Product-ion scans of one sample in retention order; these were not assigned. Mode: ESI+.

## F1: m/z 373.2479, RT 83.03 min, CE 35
356.3196 ... 100%; 341.2933 ... 63%; 203.1247 ... 29%; 313.2592 ... 27%; 324.2897 ... 22%; 323.3292 ... 11%; 338.2630 ... 11%; 290.2647 ... 9%; 330.3006 ... 7%; 282.1301 ... 6%; 345.3139 ... 6%; 295.1453 ... 5%; 220.1285 ... 5%; 314.3495 ... 5%; 296.2943 ... 5%; 258.2299 ... 4%; 328.3107 ... 4%; 302.2413 ... 4%; 230.0930 ... 4%; 287.2616 ... 4%; 301.2485 ... 3%; 312.3522 ... 3%; 339.3810 ... 2%; 243.1765 ... 2%; 285.2773 ... 2%; 321.2391 ... 2%; 267.3115 ... 2%; 275.1625 ... 2%; 255.2415 ... 2%; 246.1737 ... 2%; 315.2489 ... 2%; 300.3092 ... 2%; 288.2649 ... 2%; 184.0301 ... 2%; 273.2997 ... 2%; 206.1852 ... 2%

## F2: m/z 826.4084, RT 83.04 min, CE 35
808.5524 ... 100%; 807.9501 ... 41%; 790.5220 ... 36%; 715.4808 ... 11%; 789.8259 ... 8%; 274.0701 ... 7%; 733.5235 ... 6%; 661.3692 ... 6%; 331.1439 ... 6%; 751.4493 ... 5%; 481.5053 ... 5%; 679.2717 ... 4%; 646.4249 ... 4%; 764.7222 ... 4%; 515.4763 ... 4%; 517.4443 ... 3%; 303.3052 ... 3%; 746.5881 ... 3%; 522.3345 ... 3%; 643.5394 ... 3%; 480.4354 ... 3%; 697.3067 ... 2%; 499.4241 ... 2%; 576.4797 ... 2%; 558.5505 ... 2%; 294.9936 ... 2%; 498.4772 ... 2%; 329.2275 ... 2%; 310.1407 ... 2%; 772.4010 ... 2%; 460.4534 ... 2%; 687.2198 ... 2%; 482.3782 ... 2%; 540.4671 ... 2%; 628.6104 ... 2%; 355.3469 ... 2%

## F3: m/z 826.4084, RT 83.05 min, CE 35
808.3825 ... 100%; 790.4407 ... 27%; 809.5475 ... 9%; 715.4788 ... 7%; 661.5620 ... 5%; 679.2297 ... 4%; 331.1440 ... 4%; 274.1157 ... 4%; 733.4791 ... 4%; 481.4021 ... 4%; 515.4340 ... 3%; 751.4658 ... 3%; 517.4392 ... 2%; 746.5624 ... 2%; 610.4532 ... 2%; 480.2953 ... 2%; 772.4793 ... 2%; 499.3974 ... 2%; 791.4738 ... 2%; 540.4464 ... 2%; 558.4666 ... 2%; 643.5927 ... 2%; 646.5437 ... 2%; 687.4454 ... 1%; 295.2263 ... 1%; 764.5482 ... 1%; 522.4008 ... 1%; 271.2358 ... 1%; 475.3854 ... 1%; 498.5115 ... 1%; 482.4259 ... 1%; 310.2555 ... 1%; 400.3892 ... 1%

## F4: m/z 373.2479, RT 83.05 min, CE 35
356.2351 ... 100%; 341.3009 ... 61%; 203.1173 ... 28%; 313.2706 ... 25%; 324.3621 ... 20%; 323.3204 ... 9%; 290.3350 ... 9%; 338.2753 ... 8%; 345.2933 ... 7%; 330.2689 ... 6%; 295.2051 ... 5%; 314.3671 ... 5%; 220.0902 ... 5%; 282.2963 ... 5%; 258.2043 ... 4%; 230.1936 ... 3%; 296.3464 ... 3%; 328.3539 ... 3%; 287.3523 ... 3%; 300.2616 ... 3%; 301.2778 ... 2%; 339.2310 ... 2%; 321.2941 ... 2%; 285.2346 ... 2%; 255.2918 ... 2%; 213.2325 ... 2%; 329.3253 ... 2%; 311.1833 ... 2%; 206.1163 ... 1%; 231.2899 ... 1%; 248.2256 ... 1%; 184.0921 ... 1%; 229.2251 ... 1%; 283.1347 ... 1%; 246.0988 ... 1%; 243.1102 ... 1%

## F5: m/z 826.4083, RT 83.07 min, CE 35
808.5000 ... 100%; 790.3760 ... 39%; 807.8627 ... 31%; 715.4649 ... 10%; 661.3906 ... 9%; 481.5330 ... 6%; 733.4388 ... 6%; 679.3137 ... 6%; 274.1606 ... 4%; 751.3943 ... 4%; 331.2932 ... 4%; 517.4495 ... 4%; 558.4987 ... 4%; 540.4459 ... 3%; 646.5715 ... 3%; 522.1565 ... 3%; 643.1832 ... 3%; 772.4734 ... 3%; 480.4238 ... 3%; 499.4991 ... 3%; 516.2667 ... 3%; 610.5428 ... 2%; 310.1517 ... 2%; 644.3644 ... 2%; 515.0980 ... 2%; 475.1454 ... 2%; 746.7183 ... 2%; 453.4658 ... 2%; 303.3299 ... 2%; 764.7469 ... 2%; 271.1433 ... 2%; 345.4171 ... 2%; 383.2087 ... 2%; 299.1767 ... 2%; 498.5024 ... 2%; 309.3055 ... 2%

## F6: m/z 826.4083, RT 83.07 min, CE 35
808.3630 ... 100%; 790.4233 ... 28%; 715.5181 ... 8%; 809.5195 ... 6%; 661.5059 ... 5%; 331.3483 ... 4%; 274.1381 ... 4%; 733.4232 ... 4%; 481.4691 ... 3%; 751.5412 ... 3%; 679.4894 ... 3%; 643.4922 ... 2%; 499.4708 ... 2%; 697.3204 ... 2%; 791.4905 ... 2%; 517.4519 ... 2%; 515.5111 ... 2%; 295.2587 ... 2%; 558.4661 ... 2%; 480.4080 ... 2%; 746.4934 ... 2%; 772.5471 ... 2%; 522.3228 ... 2%; 610.5696 ... 2%; 540.4870 ... 2%; 303.2630 ... 1%; 271.1396 ... 1%; 764.6672 ... 1%; 460.3633 ... 1%; 687.6094 ... 1%; 576.3592 ... 1%; 310.2282 ... 1%; 592.4086 ... 1%; 646.6236 ... 1%; 498.5398 ... 1%; 628.4849 ... 1%

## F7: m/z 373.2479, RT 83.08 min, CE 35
356.3242 ... 100%; 341.2779 ... 59%; 203.0623 ... 28%; 313.2753 ... 26%; 324.2831 ... 26%; 355.4316 ... 17%; 338.2990 ... 10%; 290.3470 ... 9%; 323.3569 ... 8%; 330.3636 ... 8%; 282.2638 ... 6%; 295.3186 ... 6%; 314.2768 ... 6%; 220.0670 ... 5%; 312.3513 ... 4%; 287.3215 ... 4%; 345.1956 ... 4%; 258.2470 ... 3%; 296.3660 ... 3%; 339.3547 ... 3%; 328.2644 ... 3%; 230.1376 ... 3%; 243.0862 ... 3%; 302.2701 ... 3%; 321.3445 ... 3%; 229.2318 ... 2%; 248.1228 ... 2%; 213.1291 ... 2%; 184.0882 ... 2%; 244.1050 ... 2%; 256.2172 ... 2%; 300.3287 ... 2%; 231.2165 ... 2%; 255.2411 ... 2%; 240.0511 ... 2%; 285.3251 ... 1%

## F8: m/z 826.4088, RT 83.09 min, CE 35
808.4683 ... 100%; 790.4500 ... 34%; 807.7557 ... 26%; 715.5222 ... 11%; 274.0982 ... 6%; 679.4200 ... 6%; 643.4315 ... 5%; 661.6747 ... 5%; 789.5975 ... 5%; 481.4714 ... 5%; 733.6719 ... 4%; 751.5433 ... 4%; 331.2379 ... 4%; 303.1122 ... 3%; 558.4362 ... 3%; 499.4569 ... 3%; 517.5087 ... 3%; 480.1294 ... 3%; 746.6984 ... 3%; 610.5671 ... 3%; 697.2336 ... 3%; 295.0788 ... 2%; 514.9959 ... 2%; 515.6809 ... 2%; 310.1417 ... 2%; 646.6379 ... 2%; 540.5364 ... 2%; 406.1886 ... 2%; 764.4868 ... 2%; 522.3994 ... 2%; 498.5138 ... 2%; 462.3126 ... 2%; 560.4342 ... 2%; 533.3602 ... 2%; 451.1293 ... 2%; 293.2333 ... 2%

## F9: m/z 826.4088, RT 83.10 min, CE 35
808.4299 ... 100%; 790.4241 ... 24%; 809.4745 ... 7%; 715.4755 ... 7%; 661.4741 ... 5%; 481.4590 ... 4%; 679.3624 ... 4%; 274.2112 ... 4%; 733.5683 ... 3%; 331.2783 ... 3%; 515.4374 ... 3%; 751.4627 ... 3%; 697.2368 ... 2%; 791.5087 ... 2%; 517.4656 ... 2%; 643.4439 ... 2%; 522.2997 ... 2%; 610.5111 ... 2%; 558.4498 ... 2%; 540.4534 ... 2%; 746.7286 ... 2%; 499.4929 ... 2%; 646.5867 ... 2%; 498.5734 ... 2%; 772.5419 ... 2%; 303.2370 ... 2%; 764.6831 ... 1%; 295.2665 ... 1%; 424.3367 ... 1%; 310.2242 ... 1%; 460.3875 ... 1%; 687.4461 ... 1%; 560.3716 ... 1%; 480.4206 ... 1%; 453.4153 ... 1%; 246.8918 ... 1%

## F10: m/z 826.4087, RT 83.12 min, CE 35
808.4332 ... 100%; 790.5932 ... 27%; 807.7120 ... 17%; 715.5279 ... 8%; 789.8643 ... 8%; 661.5239 ... 6%; 733.5380 ... 5%; 331.1980 ... 4%; 274.2020 ... 4%; 481.3746 ... 4%; 517.4647 ... 3%; 746.7358 ... 3%; 515.4619 ... 3%; 372.4012 ... 3%; 643.6122 ... 3%; 751.6463 ... 3%; 687.5815 ... 2%; 679.4988 ... 2%; 540.6729 ... 2%; 646.4930 ... 2%; 295.3249 ... 2%; 764.6611 ... 2%; 310.0649 ... 2%; 430.1099 ... 2%; 576.3580 ... 2%; 678.7923 ... 2%; 482.7363 ... 2%; 480.4426 ... 2%; 499.4362 ... 2%; 558.4361 ... 2%; 533.3105 ... 2%; 592.3621 ... 2%; 277.1778 ... 2%; 495.1985 ... 1%; 498.3762 ... 1%; 697.3846 ... 1%

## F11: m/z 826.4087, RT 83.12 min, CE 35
808.3760 ... 100%; 790.4690 ... 26%; 715.4661 ... 7%; 661.4941 ... 5%; 809.5151 ... 5%; 274.1751 ... 4%; 679.3735 ... 4%; 481.4811 ... 3%; 331.3013 ... 3%; 733.4188 ... 3%; 751.4916 ... 3%; 515.4316 ... 3%; 646.5483 ... 3%; 540.4868 ... 2%; 643.4067 ... 2%; 746.6359 ... 2%; 517.4398 ... 2%; 697.1505 ... 2%; 558.5474 ... 2%; 610.3521 ... 2%; 499.4461 ... 2%; 791.4547 ... 2%; 303.3019 ... 2%; 764.7277 ... 2%; 522.4046 ... 2%; 687.5041 ... 2%; 480.4298 ... 1%; 310.2384 ... 1%; 628.4876 ... 1%; 415.4313 ... 1%; 295.3082 ... 1%; 592.4747 ... 1%; 772.5531 ... 1%; 396.3925 ... 1%; 372.4135 ... 1%; 536.4914 ... 1%

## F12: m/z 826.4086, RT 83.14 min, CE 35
808.5148 ... 100%; 790.4825 ... 28%; 807.6458 ... 16%; 715.5739 ... 10%; 789.7429 ... 6%; 679.3704 ... 6%; 733.4593 ... 5%; 661.3854 ... 4%; 331.2376 ... 4%; 274.2090 ... 4%; 481.5305 ... 4%; 517.5520 ... 3%; 515.5894 ... 2%; 646.5914 ... 2%; 522.3258 ... 2%; 764.5356 ... 2%; 697.1413 ... 2%; 751.5870 ... 2%; 643.5350 ... 2%; 558.5250 ... 2%; 295.0953 ... 2%; 499.4316 ... 2%; 498.5101 ... 2%; 772.5215 ... 2%; 271.2288 ... 2%; 540.5863 ... 2%; 687.5194 ... 2%; 628.5716 ... 2%; 480.4053 ... 2%; 746.6550 ... 2%; 514.8578 ... 1%; 369.3270 ... 1%; 370.2313 ... 1%; 372.2797 ... 1%; 476.5731 ... 1%; 534.5028 ... 1%

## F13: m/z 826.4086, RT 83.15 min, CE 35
808.4232 ... 100%; 790.4732 ... 26%; 809.4594 ... 8%; 715.5659 ... 7%; 661.6371 ... 5%; 331.2935 ... 4%; 679.4119 ... 4%; 733.4127 ... 3%; 481.4241 ... 3%; 751.5777 ... 3%; 274.2580 ... 3%; 515.4766 ... 2%; 764.6077 ... 2%; 517.4462 ... 2%; 643.5604 ... 2%; 522.4444 ... 2%; 791.4741 ... 2%; 646.5859 ... 2%; 772.4465 ... 2%; 540.4727 ... 2%; 610.5061 ... 2%; 303.3161 ... 2%; 480.4694 ... 2%; 746.5142 ... 2%; 558.3587 ... 1%; 498.4338 ... 1%; 295.1857 ... 1%; 697.3835 ... 1%; 259.1766 ... 1%; 310.3342 ... 1%; 499.4869 ... 1%; 576.4335 ... 1%; 628.5616 ... 1%; 460.4092 ... 1%

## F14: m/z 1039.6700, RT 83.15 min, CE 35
520.4785 ... 100%; 502.4702 ... 39%; 623.4617 ... 8%; 534.4978 ... 7%; 443.3545 ... 2%; 980.7118 ... 2%

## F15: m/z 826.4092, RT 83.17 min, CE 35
808.4505 ... 100%; 790.4719 ... 28%; 807.6835 ... 15%; 715.5903 ... 10%; 661.3455 ... 6%; 733.5507 ... 6%; 789.7625 ... 6%; 331.2751 ... 4%; 274.1604 ... 4%; 679.5966 ... 4%; 481.5111 ... 4%; 643.5031 ... 4%; 517.4562 ... 3%; 746.5029 ... 3%; 515.5051 ... 2%; 460.4512 ... 2%; 558.5629 ... 2%; 498.4640 ... 2%; 522.3842 ... 2%; 764.6987 ... 2%; 751.7293 ... 2%; 540.4718 ... 2%; 678.7898 ... 2%; 516.6962 ... 2%; 697.4586 ... 2%; 480.3991 ... 2%; 772.5276 ... 2%; 321.3349 ... 1%; 499.3835 ... 1%; 600.4703 ... 1%; 303.2007 ... 1%; 628.6407 ... 1%; 646.4662 ... 1%; 310.1383 ... 1%; 414.1889 ... 1%; 469.4680 ... 1%

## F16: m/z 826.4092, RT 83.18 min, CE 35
808.4096 ... 100%; 790.4449 ... 25%; 809.4611 ... 9%; 715.4765 ... 7%; 661.4412 ... 5%; 679.3286 ... 4%; 733.3580 ... 4%; 331.3274 ... 4%; 481.4373 ... 3%; 515.4759 ... 3%; 751.5307 ... 3%; 791.5914 ... 3%; 274.2498 ... 2%; 517.4055 ... 2%; 646.2339 ... 2%; 522.2999 ... 2%; 498.5770 ... 2%; 558.4423 ... 2%; 772.5872 ... 2%; 643.1244 ... 2%; 499.4807 ... 2%; 560.4661 ... 2%; 746.7084 ... 2%; 610.5679 ... 2%; 369.3342 ... 2%; 628.5671 ... 2%; 303.3100 ... 2%; 697.2509 ... 1%; 687.5107 ... 1%; 516.4681 ... 1%; 310.1918 ... 1%; 475.3502 ... 1%; 295.2454 ... 1%; 540.5007 ... 1%; 289.1963 ... 1%; 594.0258 ... 1%

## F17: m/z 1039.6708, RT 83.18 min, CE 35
520.4429 ... 100%; 502.5074 ... 36%; 623.3981 ... 6%; 534.4393 ... 6%; 703.3538 ... 2%; 980.7537 ... 2%

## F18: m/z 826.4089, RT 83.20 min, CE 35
808.4853 ... 100%; 790.4514 ... 28%; 807.7307 ... 26%; 715.5768 ... 9%; 661.5693 ... 7%; 733.5303 ... 6%; 274.1809 ... 5%; 517.4906 ... 5%; 481.4068 ... 5%; 679.4261 ... 4%; 331.2315 ... 4%; 789.7222 ... 4%; 751.7233 ... 4%; 515.3817 ... 3%; 610.6185 ... 3%; 558.4852 ... 3%; 764.6226 ... 3%; 746.7459 ... 2%; 303.3479 ... 2%; 646.3318 ... 2%; 687.4898 ... 2%; 772.5334 ... 2%; 643.3340 ... 2%; 540.5308 ... 2%; 560.1312 ... 2%; 516.3473 ... 2%; 271.1390 ... 2%; 533.0504 ... 2%; 628.5836 ... 2%; 524.6888 ... 2%; 381.3396 ... 2%; 372.2702 ... 2%; 696.4445 ... 2%; 396.3198 ... 2%; 542.5640 ... 2%; 660.8731 ... 1%

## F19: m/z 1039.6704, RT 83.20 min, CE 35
520.4824 ... 100%; 502.5404 ... 34%; 534.5098 ... 6%; 623.4580 ... 6%; 980.7534 ... 2%

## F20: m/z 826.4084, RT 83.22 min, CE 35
808.4728 ... 100%; 790.4443 ... 31%; 807.7321 ... 23%; 715.5042 ... 8%; 661.5698 ... 6%; 733.3712 ... 5%; 679.2678 ... 5%; 274.1096 ... 4%; 331.2278 ... 4%; 558.5499 ... 3%; 751.4703 ... 3%; 481.5554 ... 3%; 517.5487 ... 3%; 789.6212 ... 3%; 480.4207 ... 3%; 303.2935 ... 2%; 499.4504 ... 2%; 522.4933 ... 2%; 515.4193 ... 2%; 697.4086 ... 2%; 516.5533 ... 2%; 643.3911 ... 2%; 372.4386 ... 2%; 560.4744 ... 2%; 475.3160 ... 2%; 295.1475 ... 2%; 772.4759 ... 2%; 610.5541 ... 2%; 764.5630 ... 2%; 310.3376 ... 2%; 628.6095 ... 2%; 696.5621 ... 2%; 646.5571 ... 2%; 540.4207 ... 2%; 746.5851 ... 1%; 604.5142 ... 1%

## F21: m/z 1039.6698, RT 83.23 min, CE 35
520.4246 ... 100%; 502.4106 ... 34%; 534.4531 ... 6%; 623.3226 ... 6%; 1020.8274 ... 1%; 980.7041 ... 1%

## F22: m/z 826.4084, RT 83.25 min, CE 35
808.4437 ... 100%; 790.5595 ... 27%; 807.6805 ... 19%; 715.5624 ... 9%; 661.5419 ... 8%; 733.6056 ... 4%; 515.3848 ... 4%; 679.2296 ... 4%; 331.3430 ... 4%; 751.5363 ... 4%; 481.4211 ... 3%; 558.4200 ... 3%; 646.5467 ... 3%; 274.2168 ... 3%; 310.2466 ... 3%; 540.3256 ... 3%; 789.3342 ... 3%; 764.6731 ... 2%; 420.3525 ... 2%; 560.5867 ... 2%; 643.5515 ... 2%; 697.5709 ... 2%; 517.3821 ... 2%; 480.4255 ... 2%; 774.0584 ... 2%; 479.3715 ... 2%; 499.5893 ... 2%; 522.2429 ... 2%; 562.3019 ... 2%; 696.4342 ... 2%; 576.5164 ... 2%; 352.3145 ... 1%; 321.2099 ... 1%; 475.4115 ... 1%; 257.2105 ... 1%; 516.4494 ... 1%

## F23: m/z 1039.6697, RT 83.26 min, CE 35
520.5109 ... 100%; 502.4708 ... 33%; 534.5522 ... 7%; 623.3543 ... 7%; 443.4500 ... 1%; 1021.3423 ... 1%

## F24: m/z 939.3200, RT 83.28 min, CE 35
800.1401 ... 100%; 920.4866 ... 71%; 921.6740 ... 46%; 629.4855 ... 34%; 617.4890 ... 26%; 686.5943 ... 25%; 809.5862 ... 22%; 662.2183 ... 21%; 749.0787 ... 20%; 816.4212 ... 20%; 680.1446 ... 17%; 677.2978 ... 15%; 496.3020 ... 14%; 822.4392 ... 14%; 547.4193 ... 13%; 584.3795 ... 13%; 593.7090 ... 13%; 894.8118 ... 13%; 783.1858 ... 12%; 791.4907 ... 12%; 762.4816 ... 11%; 560.4583 ... 11%; 542.1238 ... 11%; 901.4630 ... 11%; 470.5367 ... 11%; 493.4123 ... 10%; 741.4391 ... 9%; 750.6106 ... 9%; 491.0334 ... 9%; 675.8676 ... 8%; 691.7231 ... 8%; 779.9731 ... 8%; 906.4589 ... 8%; 811.5402 ... 8%; 818.1249 ... 8%; 751.7573 ... 8%

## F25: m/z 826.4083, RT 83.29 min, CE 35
808.4407 ... 100%; 790.4453 ... 34%; 807.5016 ... 14%; 715.4021 ... 7%; 751.5327 ... 5%; 733.5423 ... 5%; 274.1163 ... 5%; 661.4366 ... 5%; 646.6183 ... 4%; 481.4340 ... 4%; 679.3926 ... 4%; 789.4494 ... 3%; 516.8920 ... 3%; 331.2098 ... 3%; 515.4875 ... 3%; 643.5414 ... 3%; 610.5817 ... 3%; 558.5553 ... 3%; 696.6728 ... 2%; 746.6927 ... 2%; 517.6234 ... 2%; 522.4911 ... 2%; 697.5199 ... 2%; 678.3323 ... 2%; 371.8826 ... 2%; 660.2658 ... 2%; 295.1596 ... 2%; 560.5696 ... 2%; 480.5028 ... 2%; 499.6548 ... 2%; 353.4260 ... 2%; 600.6905 ... 2%; 312.3017 ... 2%; 303.2703 ... 2%; 379.1252 ... 2%; 323.3723 ... 2%

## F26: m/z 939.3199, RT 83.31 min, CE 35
799.7899 ... 100%; 680.0106 ... 38%; 920.6152 ... 36%; 921.4705 ... 36%; 683.6574 ... 36%; 644.5817 ... 31%; 809.5639 ... 28%; 765.3690 ... 27%; 629.5421 ... 25%; 634.4033 ... 24%; 496.3459 ... 24%; 665.5519 ... 24%; 742.4711 ... 24%; 505.4572 ... 24%; 544.3278 ... 23%; 810.2916 ... 23%; 652.2590 ... 23%; 589.5611 ... 22%; 754.5610 ... 22%; 782.6379 ... 20%; 688.3903 ... 20%; 749.1253 ... 19%; 746.0316 ... 18%; 352.8592 ... 17%; 824.3295 ... 15%; 792.7648 ... 15%; 459.1821 ... 15%; 635.1581 ... 14%; 708.9196 ... 14%; 866.8334 ... 13%; 633.7626 ... 13%; 817.9292 ... 12%; 281.2588 ... 12%; 800.5175 ... 12%; 755.6591 ... 12%; 664.2793 ... 12%

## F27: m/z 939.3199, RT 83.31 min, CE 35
921.4583 ... 100%; 801.2312 ... 65%; 922.6356 ... 46%; 749.6586 ... 35%; 681.2543 ... 26%; 783.0666 ... 26%; 663.2858 ... 25%; 715.7440 ... 19%; 877.7047 ... 16%; 879.3565 ... 15%; 714.4108 ... 15%; 755.3724 ... 14%; 431.1229 ... 14%; 645.1957 ... 14%; 902.9097 ... 13%; 699.5486 ... 13%; 697.4204 ... 12%; 619.3204 ... 11%; 642.8145 ... 10%; 561.2995 ... 10%; 759.5724 ... 10%; 595.6862 ... 10%; 747.9338 ... 10%; 525.3249 ... 10%; 870.3746 ... 10%; 603.5389 ... 9%; 916.7011 ... 9%; 925.1537 ... 9%; 819.3627 ... 9%; 792.9103 ... 9%; 856.3646 ... 8%; 489.3596 ... 8%; 889.4786 ... 7%; 810.5237 ... 7%; 611.2963 ... 7%; 631.4901 ... 7%

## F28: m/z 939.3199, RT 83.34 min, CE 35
800.2482 ... 100%; 680.1570 ... 100%; 920.5517 ... 69%; 818.2859 ... 48%; 662.0598 ... 43%; 809.4941 ... 34%; 909.5341 ... 32%; 470.2319 ... 31%; 921.4958 ... 26%; 625.7429 ... 25%; 801.3373 ... 25%; 507.3060 ... 24%; 717.2286 ... 23%; 749.7810 ... 23%; 584.5110 ... 21%; 539.7189 ... 20%; 835.6193 ... 19%; 878.6751 ... 18%; 880.1621 ... 18%; 671.1483 ... 16%; 435.3652 ... 16%; 652.2401 ... 16%; 381.2274 ... 15%; 819.4363 ... 15%; 791.5815 ... 15%; 585.4050 ... 14%; 730.1130 ... 14%; 736.5067 ... 13%; 827.6047 ... 13%; 722.7646 ... 12%; 593.2048 ... 12%; 904.0857 ... 12%; 542.1245 ... 12%; 771.1478 ... 11%; 922.8095 ... 11%; 524.3622 ... 11%

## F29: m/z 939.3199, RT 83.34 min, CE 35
801.0101 ... 100%; 921.3597 ... 66%; 922.3591 ... 62%; 663.1236 ... 40%; 783.2328 ... 34%; 645.3834 ... 30%; 819.3232 ... 15%; 681.0573 ... 15%; 811.7590 ... 15%; 543.1581 ... 13%; 699.0627 ... 11%; 766.3550 ... 11%; 631.5113 ... 11%; 903.4886 ... 10%; 810.4809 ... 10%; 721.5579 ... 10%; 525.1479 ... 10%; 793.6800 ... 9%; 509.4575 ... 8%; 564.6453 ... 8%; 801.8287 ... 8%; 470.4654 ... 7%; 833.5668 ... 7%; 772.6276 ... 7%; 619.4496 ... 7%; 377.3448 ... 7%; 701.4504 ... 7%; 625.6203 ... 7%; 749.4363 ... 7%; 741.3948 ... 7%; 587.2498 ... 6%; 637.4749 ... 6%; 673.8447 ... 6%; 747.3376 ... 6%; 732.5439 ... 6%; 750.8340 ... 6%

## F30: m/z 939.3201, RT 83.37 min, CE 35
800.1128 ... 100%; 818.3245 ... 63%; 920.6719 ... 45%; 809.6187 ... 39%; 801.4526 ... 39%; 903.2651 ... 35%; 921.7163 ... 30%; 495.9176 ... 27%; 608.4593 ... 22%; 662.2081 ... 21%; 542.4767 ... 19%; 629.3522 ... 17%; 895.6603 ... 16%; 836.7285 ... 16%; 680.3967 ... 15%; 908.7562 ... 14%; 855.9929 ... 14%; 864.8792 ... 13%; 893.6422 ... 13%; 652.3922 ... 13%; 692.5455 ... 12%; 634.3112 ... 11%; 524.7615 ... 11%; 599.5912 ... 11%; 901.5643 ... 10%; 561.3690 ... 10%; 844.6391 ... 9%; 819.3176 ... 9%; 515.3875 ... 9%; 645.7012 ... 8%; 610.2775 ... 8%; 443.9318 ... 8%; 825.4791 ... 7%; 671.4839 ... 7%; 348.0987 ... 7%; 845.9072 ... 7%

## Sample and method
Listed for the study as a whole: Petroselinum crispum, blank sample
Instrument: LTQ-FT (Thermo Fisher Scientific)
Run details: cultivar: Paramount; organism: Petroselinum crispum; tissue: root; treatment: cultivation shelf grown, 34S labeled
Data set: LC-MS analysis of parsley
